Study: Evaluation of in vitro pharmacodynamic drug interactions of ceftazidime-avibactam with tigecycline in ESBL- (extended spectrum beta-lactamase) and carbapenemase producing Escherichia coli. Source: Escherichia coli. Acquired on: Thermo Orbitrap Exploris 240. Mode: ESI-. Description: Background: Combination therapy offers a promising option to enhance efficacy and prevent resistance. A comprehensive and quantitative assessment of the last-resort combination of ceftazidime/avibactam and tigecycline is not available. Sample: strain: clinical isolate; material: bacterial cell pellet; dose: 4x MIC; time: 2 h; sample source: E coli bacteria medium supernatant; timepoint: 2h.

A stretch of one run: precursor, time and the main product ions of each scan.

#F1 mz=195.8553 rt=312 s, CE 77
>60%: 61.9884. <5%: 44.4177, 62.2085, 69.9082, 93.2819, 98.9970, 108.1617.

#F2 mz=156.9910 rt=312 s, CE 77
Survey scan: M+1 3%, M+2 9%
>60%: 59.0139. 5-25%: 112.9226.

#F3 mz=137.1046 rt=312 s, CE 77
>60%: 137.1047. <5%: 90.0959.

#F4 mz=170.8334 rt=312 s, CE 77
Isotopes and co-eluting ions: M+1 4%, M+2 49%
>60%: 170.8336. 5-25%: 129.8939.

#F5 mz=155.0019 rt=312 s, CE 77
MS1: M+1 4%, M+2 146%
>60%: 69.0752, 101.0301, 101.0387.

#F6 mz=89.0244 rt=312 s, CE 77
>60%: 89.0246. 25-60%: 43.0191.

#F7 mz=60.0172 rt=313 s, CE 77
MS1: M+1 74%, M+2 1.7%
>60%: 60.0173.

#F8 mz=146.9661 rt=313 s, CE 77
>60%: 61.9884. <5%: 45.9935.

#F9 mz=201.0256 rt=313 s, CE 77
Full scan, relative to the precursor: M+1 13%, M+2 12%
>60%: 59.0139. 5-25%: 157.0359. <5%: 201.0260.

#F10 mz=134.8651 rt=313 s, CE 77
>60%: 134.8656. <5%: 92.0253, 99.9255.

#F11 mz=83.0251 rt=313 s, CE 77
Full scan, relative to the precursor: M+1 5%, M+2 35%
>60%: 83.0252. 25-60%: 41.0146.

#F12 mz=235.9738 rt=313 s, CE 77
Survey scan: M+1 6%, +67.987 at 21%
>60%: 59.0140. 5-25%: 57.4824, 73.3686, 73.4178, 77.4603, 98.3094, 115.5891, 190.0001.

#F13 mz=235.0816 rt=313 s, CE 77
>60%: 59.0140, 137.1048. 5-25%: 57.6619, 64.7966, 66.1878, 77.1801, 81.4417, 102.7980.

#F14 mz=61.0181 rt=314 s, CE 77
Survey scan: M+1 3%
>60%: 61.0181.

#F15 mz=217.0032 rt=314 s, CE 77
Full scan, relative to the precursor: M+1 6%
>60%: 59.0139. 25-60%: 174.9930. 5-25%: 217.0042.

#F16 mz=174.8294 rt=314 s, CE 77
>60%: 174.8285. 5-25%: 45.9231, 78.0998, 158.0527.

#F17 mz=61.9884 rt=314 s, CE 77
>60%: 61.9884. 5-25%: 45.9935.

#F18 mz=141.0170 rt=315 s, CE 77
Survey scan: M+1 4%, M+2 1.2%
>60%: 59.0139.

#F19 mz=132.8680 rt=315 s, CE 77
>60%: 132.8680. <5%: 53.6819, 57.2032, 68.5243, 75.7233.

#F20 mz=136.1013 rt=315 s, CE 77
>60%: 136.1011. <5%: 52.1984, 52.2555, 56.0720.

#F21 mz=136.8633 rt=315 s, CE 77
>60%: 136.8631. 25-60%: 90.0956. 5-25%: 46.0016.

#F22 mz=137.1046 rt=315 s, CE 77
>60%: 137.1047. <5%: 46.0016, 90.0958.

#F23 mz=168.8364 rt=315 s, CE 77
>60%: 168.8365. 5-25%: 79.5211, 120.8947, 150.5380, 165.6895.

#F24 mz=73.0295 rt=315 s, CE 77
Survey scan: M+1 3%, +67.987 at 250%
>60%: 73.0295. <5%: 45.0678.

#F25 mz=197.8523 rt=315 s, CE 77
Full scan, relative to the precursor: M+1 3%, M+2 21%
>60%: 61.9884. <5%: 116.7203.

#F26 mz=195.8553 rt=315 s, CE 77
>60%: 61.9884. <5%: 90.4669, 112.2333.

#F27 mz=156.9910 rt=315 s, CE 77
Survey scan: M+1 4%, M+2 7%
>60%: 59.0139. 5-25%: 40.7552, 60.6451, 82.3309, 118.4916, 121.2722.

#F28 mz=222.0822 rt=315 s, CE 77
>60%: 61.9884. 25-60%: 123.9020. 5-25%: 59.8715, 72.2016.

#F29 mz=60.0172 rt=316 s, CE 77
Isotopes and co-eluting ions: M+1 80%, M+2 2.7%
>60%: 60.0173.

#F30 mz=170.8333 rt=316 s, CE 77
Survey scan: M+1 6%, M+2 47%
>60%: 170.8334. 5-25%: 154.0699.

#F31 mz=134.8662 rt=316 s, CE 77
>60%: 134.8656. <5%: 42.1511, 45.4609, 50.6214, 61.3467, 68.5530, 116.4862.

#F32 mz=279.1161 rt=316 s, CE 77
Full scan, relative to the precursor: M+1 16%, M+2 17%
>60%: 137.1046. 5-25%: 63.2092, 65.9812, 88.4102, 111.3084, 183.7611.

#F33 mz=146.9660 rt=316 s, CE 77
>60%: 61.9884. <5%: 45.9935.

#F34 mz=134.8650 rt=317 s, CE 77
>60%: 134.8656. <5%: 40.4309, 43.0780, 47.2924, 48.4412, 53.1476, 54.5980, 58.6165, 75.5014, 95.7576.

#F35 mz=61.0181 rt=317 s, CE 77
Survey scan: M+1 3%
>60%: 61.0182.

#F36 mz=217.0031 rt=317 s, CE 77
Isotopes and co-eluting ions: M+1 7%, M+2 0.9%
>60%: 59.0139. 25-60%: 174.9928. 5-25%: 217.0030.

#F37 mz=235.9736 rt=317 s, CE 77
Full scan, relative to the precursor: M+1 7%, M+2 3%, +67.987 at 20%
>60%: 59.0139. 5-25%: 54.7462, 58.6152, 88.7698, 110.6292, 177.0926.

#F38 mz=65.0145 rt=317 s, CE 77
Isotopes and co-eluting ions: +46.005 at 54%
>60%: 65.0146. <5%: 51.8225.

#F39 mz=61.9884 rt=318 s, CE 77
>60%: 61.9884. 5-25%: 45.9935.

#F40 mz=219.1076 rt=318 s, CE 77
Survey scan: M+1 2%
>60%: 137.1046. 5-25%: 59.0141. <5%: 76.5822, 90.7941, 158.9732, 178.7752.

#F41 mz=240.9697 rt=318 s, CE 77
>60%: 59.0139. 5-25%: 56.0442, 220.9933.

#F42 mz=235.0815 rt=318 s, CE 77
>60%: 59.0139, 137.1049. 5-25%: 89.1200, 177.0923.

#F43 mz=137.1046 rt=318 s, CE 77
>60%: 137.1047. <5%: 90.0959.

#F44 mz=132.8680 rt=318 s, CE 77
>60%: 132.8681. <5%: 43.3501, 52.3706, 61.4680, 96.0872, 96.7066, 108.2494.

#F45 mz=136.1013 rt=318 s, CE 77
>60%: 136.1011. <5%: 41.5725, 42.6920, 54.2701, 103.0955.

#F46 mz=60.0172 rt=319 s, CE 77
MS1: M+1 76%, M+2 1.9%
>60%: 60.0173.

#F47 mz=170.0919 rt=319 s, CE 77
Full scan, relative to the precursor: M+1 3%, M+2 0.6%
>60%: 153.0655. 25-60%: 72.0092, 170.0921. 5-25%: 97.0759, 109.0758.

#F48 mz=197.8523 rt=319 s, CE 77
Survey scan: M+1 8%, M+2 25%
>60%: 61.9884. 5-25%: 45.9936.

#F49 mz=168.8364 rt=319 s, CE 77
>60%: 168.8365. 5-25%: 51.9924, 133.8304, 138.0865.

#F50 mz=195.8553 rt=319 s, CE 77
>60%: 61.9884. <5%: 52.5897.

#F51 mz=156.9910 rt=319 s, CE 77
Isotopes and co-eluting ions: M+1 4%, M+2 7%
>60%: 59.0139. 5-25%: 56.8116, 76.9286, 98.7863, 134.6265.

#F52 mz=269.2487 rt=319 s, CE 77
>60%: 269.2490. 5-25%: 52.5452, 75.2421, 99.9277, 104.4352, 107.5042, 119.4888, 121.2015.

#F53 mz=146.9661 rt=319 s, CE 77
>60%: 61.9884. <5%: 45.9935.

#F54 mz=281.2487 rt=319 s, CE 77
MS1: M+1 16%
>60%: 281.2486. <5%: 211.3883.

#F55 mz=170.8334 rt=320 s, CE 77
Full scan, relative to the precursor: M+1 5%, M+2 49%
>60%: 170.8335. 5-25%: 68.9098.

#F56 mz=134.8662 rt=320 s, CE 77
>60%: 134.8656. <5%: 75.0808.

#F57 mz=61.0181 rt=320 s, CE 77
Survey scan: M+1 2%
>60%: 61.0181.

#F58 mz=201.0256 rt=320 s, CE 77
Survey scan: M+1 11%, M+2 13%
>60%: 59.0139. 5-25%: 157.0363, 201.0255. <5%: 61.9885.

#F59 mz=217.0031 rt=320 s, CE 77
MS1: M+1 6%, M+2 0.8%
>60%: 59.0139. 25-60%: 174.9926. 5-25%: 217.0020.

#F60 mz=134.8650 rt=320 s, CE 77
>60%: 134.8656. <5%: 48.9025, 132.8898.

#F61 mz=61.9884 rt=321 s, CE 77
>60%: 61.9884. 5-25%: 45.9935.

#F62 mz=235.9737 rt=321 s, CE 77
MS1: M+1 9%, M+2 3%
>60%: 59.0139. 5-25%: 69.6163, 101.6559, 105.3297, 208.5487, 209.2139.

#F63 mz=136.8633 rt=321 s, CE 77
>60%: 136.8631. 5-25%: 90.0957.

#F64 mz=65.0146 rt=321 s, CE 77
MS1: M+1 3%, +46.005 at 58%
>60%: 65.0146. 5-25%: 52.8789.

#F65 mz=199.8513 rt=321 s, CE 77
>60%: 61.9884. <5%: 45.9934.

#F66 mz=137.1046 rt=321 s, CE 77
>60%: 137.1047. <5%: 90.0956.

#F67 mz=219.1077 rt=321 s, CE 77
>60%: 137.1047. 5-25%: 59.3982, 59.9866, 65.4979, 65.7762, 159.2820, 179.0219, 204.6847.

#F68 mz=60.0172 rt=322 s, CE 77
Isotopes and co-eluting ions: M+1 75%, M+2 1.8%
>60%: 60.0172.

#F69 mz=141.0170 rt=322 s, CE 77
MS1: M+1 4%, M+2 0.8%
>60%: 59.0139.

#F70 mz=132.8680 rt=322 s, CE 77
>60%: 132.8680. <5%: 40.1521, 48.2665, 51.9257, 54.4289, 59.1852, 87.4663, 89.8403, 94.3018, 94.8044, 123.3120.

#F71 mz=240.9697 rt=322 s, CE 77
>60%: 59.0139. 5-25%: 58.6595, 96.3925, 147.3606, 196.0575.

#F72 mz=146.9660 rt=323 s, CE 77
>60%: 61.9884. <5%: 45.9936.

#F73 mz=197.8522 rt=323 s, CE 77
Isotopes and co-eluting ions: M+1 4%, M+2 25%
>60%: 61.9884. <5%: 197.8522.

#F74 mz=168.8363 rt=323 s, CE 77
>60%: 168.8368. 5-25%: 40.0537, 40.9760, 42.2772, 42.6618, 43.1638, 49.7922, 75.1223, 76.8257, 78.8424, 134.6250.

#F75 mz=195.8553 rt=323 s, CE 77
>60%: 61.9884. 5-25%: 195.8558. <5%: 45.9936.

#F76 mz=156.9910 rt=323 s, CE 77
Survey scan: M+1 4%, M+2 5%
>60%: 59.0139. 5-25%: 52.8941, 87.9067, 112.9224.

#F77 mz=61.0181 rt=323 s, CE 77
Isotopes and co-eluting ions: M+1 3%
>60%: 61.0181.

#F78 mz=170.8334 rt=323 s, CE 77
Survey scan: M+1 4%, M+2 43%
>60%: 170.8334. <5%: 45.0650, 72.9879, 160.8201.

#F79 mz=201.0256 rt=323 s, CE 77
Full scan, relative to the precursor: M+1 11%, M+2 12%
>60%: 59.0139. 5-25%: 157.0359. <5%: 61.9885, 201.0260.

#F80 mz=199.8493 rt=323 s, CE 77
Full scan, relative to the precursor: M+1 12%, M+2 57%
>60%: 61.9884. <5%: 45.9935, 199.8504.

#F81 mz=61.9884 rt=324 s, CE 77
>60%: 61.9884. 5-25%: 45.9935.

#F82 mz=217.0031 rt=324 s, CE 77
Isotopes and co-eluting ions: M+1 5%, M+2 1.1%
>60%: 59.0139. 25-60%: 174.9923. 5-25%: 217.0034.

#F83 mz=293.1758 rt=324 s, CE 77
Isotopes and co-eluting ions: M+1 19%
>60%: 221.1547, 236.1054. 25-60%: 220.1473. 5-25%: 71.0137, 175.8280, 192.1157.

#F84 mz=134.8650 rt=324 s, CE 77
>60%: 134.8656. <5%: 46.9720, 87.9490.

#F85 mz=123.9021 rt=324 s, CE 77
>60%: 123.9022. 5-25%: 41.7884, 43.0407, 45.4189, 52.5891, 53.5175, 58.8080, 67.9856, 79.4994, 99.2494, 100.1691.

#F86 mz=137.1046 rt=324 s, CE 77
>60%: 137.1047. <5%: 46.0017, 90.0959.

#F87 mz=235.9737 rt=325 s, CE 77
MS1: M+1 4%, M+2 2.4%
>60%: 59.0139. 5-25%: 87.8133, 103.6166, 109.9992, 146.6062, 161.4259, 203.7273.

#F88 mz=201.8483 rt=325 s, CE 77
>60%: 61.9884. 25-60%: 59.0139. 5-25%: 60.0172. <5%: 95.0293, 127.8607.

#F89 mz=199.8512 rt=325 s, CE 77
>60%: 61.9884. <5%: 45.9936.

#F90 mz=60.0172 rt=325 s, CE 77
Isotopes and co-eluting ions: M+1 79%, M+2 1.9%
>60%: 60.0173.

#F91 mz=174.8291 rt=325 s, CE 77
>60%: 174.8282. 5-25%: 59.0139, 62.7987, 66.7994, 162.8684.
